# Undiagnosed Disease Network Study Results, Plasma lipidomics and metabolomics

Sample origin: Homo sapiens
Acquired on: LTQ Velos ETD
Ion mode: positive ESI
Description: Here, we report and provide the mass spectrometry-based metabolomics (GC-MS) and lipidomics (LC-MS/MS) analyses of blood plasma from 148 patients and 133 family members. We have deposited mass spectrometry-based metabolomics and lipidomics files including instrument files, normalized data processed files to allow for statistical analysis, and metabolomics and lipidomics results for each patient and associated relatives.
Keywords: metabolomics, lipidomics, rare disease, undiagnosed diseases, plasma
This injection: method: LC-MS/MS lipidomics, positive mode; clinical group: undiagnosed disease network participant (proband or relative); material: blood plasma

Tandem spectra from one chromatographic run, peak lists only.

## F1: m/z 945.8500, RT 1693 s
strong (>30%): 578.554 603.663 604.704 613.636 619.610 641.728 644.904 647.677 649.637 663.768 664.789 666.670 675.625 823.003 886.059 927.219 927.986 928.756
medium (5-30%): 577.753 602.069 602.716 621.582 625.583 643.682 648.851 656.853 662.988 665.673 672.695 677.587 689.938 735.674 745.840 849.035 869.607 910.668

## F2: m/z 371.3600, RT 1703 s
strong (>30%): 147.090 161.120 162.088 176.114 190.206 204.147 215.156 216.176 230.152 234.171 243.180 244.182 245.191 258.191 259.200 260.208 274.247 288.230
medium (5-30%): 135.069 136.044 148.075 149.066 150.098 175.106 189.113 202.129 203.135 206.152 217.185 220.193 233.187 248.211 257.219 273.236 286.240 314.337

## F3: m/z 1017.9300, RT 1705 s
strong (>30%): 369.350 649.632
medium (5-30%): 493.467 565.527 647.640
weak (<5%): 243.236 287.280 367.372 661.719 729.658 737.763

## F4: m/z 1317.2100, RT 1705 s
strong (>30%): 1259.085 1298.980 1299.933
medium (5-30%): 497.368 890.946 948.882 1099.877 1188.320 1267.900 1273.474 1282.140 1289.066
weak (<5%): 581.633

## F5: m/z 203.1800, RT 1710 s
strong (>30%): 107.075 121.121 133.053 147.095 175.137
medium (5-30%): 135.112 161.149

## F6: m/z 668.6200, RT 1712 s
strong (>30%): 369.283 370.320 371.371
medium (5-30%): 651.624

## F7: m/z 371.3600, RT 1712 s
strong (>30%): 135.048 136.093 148.052 149.073 150.121 161.104 162.063 163.109 176.096 190.179 203.104 204.116 205.135 216.145 230.144 234.176 235.180 244.166 245.179 258.189 259.207 260.190 261.181 274.223 275.301 288.305 289.233
medium (5-30%): 147.053 175.112 189.139 217.144 218.139 219.220 220.264 243.255 287.293

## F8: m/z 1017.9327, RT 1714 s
strong (>30%): 369.337 649.586
medium (5-30%): 493.493 565.477 647.584
weak (<5%): 259.299 661.537 729.640 737.792 1017.929

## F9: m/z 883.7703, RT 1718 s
strong (>30%): 599.516 627.524 883.764
medium (5-30%): 601.519
weak (<5%): 577.517 579.522 600.539 602.523 605.562 628.504

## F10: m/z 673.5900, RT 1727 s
strong (>30%): 303.193 304.218 673.596
medium (5-30%): 305.179
weak (<5%): 370.372

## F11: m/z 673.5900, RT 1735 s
strong (>30%): 303.212 304.210 305.228 673.597
weak (<5%): 591.352 613.418 655.705

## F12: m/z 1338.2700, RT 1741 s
strong (>30%): 680.625
medium (5-30%): 742.584 899.112 911.703 1006.111 1024.282 1048.257 1055.724 1056.861 1083.961 1106.159 1162.955 1185.982 1206.785 1237.446 1277.286 1278.388 1280.819 1283.037 1284.167 1286.729 1292.757 1294.299 1302.327 1319.614 1320.251 1321.394
weak (<5%): 401.025 1033.566 1236.679 1250.482 1279.071

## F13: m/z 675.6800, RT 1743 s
strong (>30%): 305.276 306.257 307.262
weak (<5%): 370.392 371.426 657.573

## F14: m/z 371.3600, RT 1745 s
strong (>30%): 135.087 147.114 149.114 161.140 162.109 176.130 190.174 203.187 204.222 216.155 230.190 234.214 243.207 244.196 245.186 258.221 259.232 260.217 261.254 274.244 288.273 289.282
medium (5-30%): 136.091 148.106 150.106 175.153 189.123 202.147 205.199 206.194 215.191 217.171 219.193 220.183 257.231 275.275

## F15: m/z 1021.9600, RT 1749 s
strong (>30%): 369.409 370.319 371.406 651.603 652.608 653.609 739.727
medium (5-30%): 363.358 450.526 637.631 650.707 664.630 665.639 689.665 690.774 691.783 693.792 697.809 698.773 699.650 704.702 705.727 718.808 719.766 724.874 725.797 731.703 732.697 733.756 737.835 738.800 744.706 745.739 759.783 813.809 909.906

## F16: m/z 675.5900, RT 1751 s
strong (>30%): 305.227 306.222
medium (5-30%): 307.303 370.336
weak (<5%): 369.422 371.397

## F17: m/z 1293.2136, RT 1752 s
strong (>30%): 1041.940 1068.050 1083.998 1085.018 1234.529 1238.009 1239.132 1275.975
medium (5-30%): 657.830 787.578 871.685 886.710 913.838 973.809 1039.724 1043.131 1044.384 1057.895 1059.917 1060.880 1065.386 1069.640 1097.993 1100.640 1106.457 1110.732 1113.171 1127.972 1180.834 1193.723 1208.958 1218.269 1220.306 1232.308 1237.057 1250.814

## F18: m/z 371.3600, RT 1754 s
strong (>30%): 135.083 136.098 147.042 148.128 149.155 150.095 161.202 162.075 163.096 176.139 190.194 203.233 204.150 205.151 216.169 217.147 220.173 230.158 234.250 235.243 243.292 244.200 245.185 258.193 259.222 260.215 261.222 274.262 275.274 287.307 289.323
medium (5-30%): 164.181 175.148 189.171 191.102 231.202

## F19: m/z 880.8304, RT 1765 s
strong (>30%): 579.596 607.631 880.821
medium (5-30%): 551.613 597.560 598.557 599.568 600.571 623.599 624.557 625.570
weak (<5%): 577.716 601.563 635.729

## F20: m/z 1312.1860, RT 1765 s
strong (>30%): 673.677 851.587 883.786 965.044 1032.895 1050.736 1142.965 1161.479 1168.272 1189.307 1201.812 1211.315 1227.663 1230.997 1244.980 1252.769 1253.998 1255.062 1255.689 1260.404 1266.573 1277.718 1294.688 1295.314
medium (5-30%): 662.484 978.664 1153.806 1176.993 1183.245 1201.199 1222.727 1226.734 1241.465 1251.384 1290.299 1304.554

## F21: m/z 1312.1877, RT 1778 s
strong (>30%): 1227.071 1243.897 1251.439 1252.573 1254.182 1263.866 1293.715 1294.549
medium (5-30%): 445.479 455.420 528.187 605.223 760.190 978.278 1001.854 1033.449 1050.206 1068.119 1107.959 1135.685 1144.912 1145.553 1169.849 1193.928 1196.107 1205.664 1224.464 1226.289 1230.069 1237.052 1242.474 1250.342 1266.549 1267.507 1281.047 1289.057

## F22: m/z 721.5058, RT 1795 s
strong (>30%): 352.339 353.263 595.437 597.507 636.249 639.289 661.611 663.420 703.633 704.523
medium (5-30%): 351.288 397.301 437.237 445.140 554.495 571.468 573.207 575.519 578.817 581.136 596.408 606.333 617.141 623.425 633.835 635.314 637.045 640.336 647.327 653.479 660.833 664.500 689.612 693.456 702.812 705.419

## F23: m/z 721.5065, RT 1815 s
strong (>30%): 351.264 352.189 353.225 397.258 591.425 597.333 636.534 639.284 660.496 661.372 663.495 703.278 704.393
medium (5-30%): 387.315 422.757 437.200 439.123 444.872 533.401 555.254 557.357 563.704 571.152 575.551 581.157 598.675 615.232 635.668 638.458 640.226 654.248 662.287 674.835 675.521 676.818 677.789

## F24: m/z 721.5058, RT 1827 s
strong (>30%): 353.281 597.591 635.875 636.485 637.264 639.098 661.288 663.427 702.815 703.615 704.572
medium (5-30%): 351.230 352.289 387.222 397.274 433.348 445.339 491.056 572.053 581.360 593.365 595.484 602.726 603.676 617.809 625.231 629.547 634.761 640.189 641.956 645.733 653.221 662.460 664.214 685.704 686.654

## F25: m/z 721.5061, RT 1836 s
strong (>30%): 351.229 352.182 353.209 397.119 595.480 597.541 605.535 617.268 636.213 637.194 639.270 653.151 661.107 663.356 664.270 703.072
medium (5-30%): 375.233 390.986 447.441 534.339 547.081 568.949 579.173 598.540 604.561 613.204 615.300 623.551 633.697 638.622 640.042 662.146 674.021 679.245 703.875 704.770

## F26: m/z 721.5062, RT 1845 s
strong (>30%): 351.205 352.245 353.272 397.330 555.034 597.550 617.597 636.167 637.159 639.133 639.836 647.442 653.163 654.232 661.331 663.776 675.728 703.008 703.802 704.481
medium (5-30%): 431.478 443.384 490.138 525.566 551.230 554.185 572.053 581.388 595.417 602.978 606.321 623.262 633.929 662.206 705.477 712.463

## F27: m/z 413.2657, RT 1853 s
strong (>30%): 301.148
medium (5-30%): 302.245 355.158 395.287
weak (<5%): 170.977 189.056 255.239 325.273 328.062 330.286 331.171 345.090 353.227 367.454 394.372

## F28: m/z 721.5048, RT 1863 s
strong (>30%): 351.279 353.278 397.402 595.398 597.499 636.299 637.035 638.433 639.270 661.537 663.570 703.373 704.425
medium (5-30%): 352.322 448.464 521.435 557.566 571.271 577.082 579.690 587.132 598.448 617.172 623.345 645.642 653.122 654.107 662.451 664.448 670.123 676.996 677.656 684.482 685.849 686.697 693.719

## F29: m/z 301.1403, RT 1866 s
strong (>30%): 189.193 211.008 219.088 229.223 245.191 273.189 283.315
medium (5-30%): 145.105 158.957 171.195 177.156 216.102 235.176 242.894 259.300

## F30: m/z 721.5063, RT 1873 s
strong (>30%): 397.395 557.090 572.090 595.513 597.565 636.208 637.228 639.106 639.984 653.485 662.214 663.523 702.805 703.743
medium (5-30%): 189.115 352.277 415.208 489.170 533.453 571.116 579.053 581.341 585.093 594.678 603.805 615.221 617.326 621.314 633.655 635.085 661.083 664.472 669.737 677.175 704.415 713.175

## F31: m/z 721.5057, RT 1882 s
strong (>30%): 397.355 571.226 595.395 597.609 636.279 637.130 639.144 640.063 661.396 662.393 663.278 677.323 703.517 704.424
medium (5-30%): 184.005 351.253 353.241 554.520 557.331 575.736 579.321 581.992 585.666 605.378 615.142 616.049 617.709 623.427 635.085 641.318 643.595 653.197 685.614 689.476 691.504 702.841

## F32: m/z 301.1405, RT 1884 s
strong (>30%): 185.179 213.230 219.067 227.117 240.259 241.061 245.196 282.250 283.178
medium (5-30%): 121.025 125.029 130.995 135.051 165.165 180.992 243.218 245.940 257.218 259.997 265.109 269.046 273.160

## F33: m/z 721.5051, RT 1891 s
strong (>30%): 397.344 563.521 572.061 595.150 597.605 636.324 637.099 638.929 639.611 653.309 661.547 662.546 663.626 685.682 702.832 703.634 704.746
medium (5-30%): 351.270 352.213 423.362 429.317 464.403 470.403 473.318 496.292 535.265 559.662 575.622 590.131 591.215 617.070 623.580 660.684 664.378 671.049 678.275

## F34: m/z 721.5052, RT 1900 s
strong (>30%): 397.395 572.017 597.644 636.201 639.254 640.175 661.203 662.361 663.468 702.745 703.691
medium (5-30%): 351.268 353.313 439.345 553.220 557.163 558.187 569.138 581.754 594.966 595.592 598.561 622.702 623.787 625.837 631.369 633.509 637.127 646.900 647.595 653.162 665.515 675.615 685.451 686.555 704.717

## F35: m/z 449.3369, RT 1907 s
strong (>30%): 299.005 367.099 381.018 389.246 391.251 431.382
medium (5-30%): 179.140 213.139 235.149 249.202 285.129 309.094 313.135 319.381 333.110 334.272 343.112 347.309 349.266 362.262 363.069 364.215 365.144 367.972 369.389 375.351 377.309 386.259 390.021 392.217 406.266 407.030 413.177 414.239 432.272 433.279

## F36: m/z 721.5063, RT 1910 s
strong (>30%): 353.306 397.238 415.165 479.441 571.161 595.362 597.429 616.990 623.365 636.690 639.162 640.087 661.441 663.487 703.630 704.552
medium (5-30%): 351.217 367.210 398.402 493.385 554.876 574.740 581.451 586.031 596.377 598.493 603.455 606.379 625.157 633.409 635.651 645.036 654.206 675.878 685.606 712.985

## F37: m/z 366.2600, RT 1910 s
strong (>30%): 128.954 307.266 331.338 349.345
medium (5-30%): 101.992 109.101 146.040 168.833 181.873 186.871 255.824 265.981 270.074 273.840 296.034 326.116 358.814

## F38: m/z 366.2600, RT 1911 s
strong (>30%): 88.105 279.121 331.293 348.300 349.360
medium (5-30%): 97.113 137.172 156.159 217.202 223.281 247.911 281.801 285.068 293.267 298.055 306.123 307.045 308.361 309.187 312.304 321.130 322.247 325.220
weak (<5%): 138.917 181.154 203.059 205.208 226.200 227.268 250.031 264.183 265.289 283.995 290.264 292.294 320.347

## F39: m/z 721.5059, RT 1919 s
strong (>30%): 597.548 636.239 637.154 639.386 661.449 663.553 702.785 703.638
medium (5-30%): 351.279 352.749 397.382 445.178 459.323 465.346 528.390 533.533 547.154 549.471 557.262 572.011 580.566 591.297 598.579 602.716 617.630 635.406 640.337 653.201 654.095 660.514 662.375 673.400 676.595 677.366 704.643 705.750

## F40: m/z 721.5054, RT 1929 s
strong (>30%): 597.544 634.798 636.086 639.092 640.026 654.183 661.494 663.458 677.109 702.432 703.548 704.508
medium (5-30%): 339.332 353.274 371.079 397.326 475.440 489.318 492.454 565.320 571.078 572.125 581.298 595.523 605.255 618.131 623.446 633.524 637.022 645.968 647.419 653.101 660.695 664.293 675.129 705.390
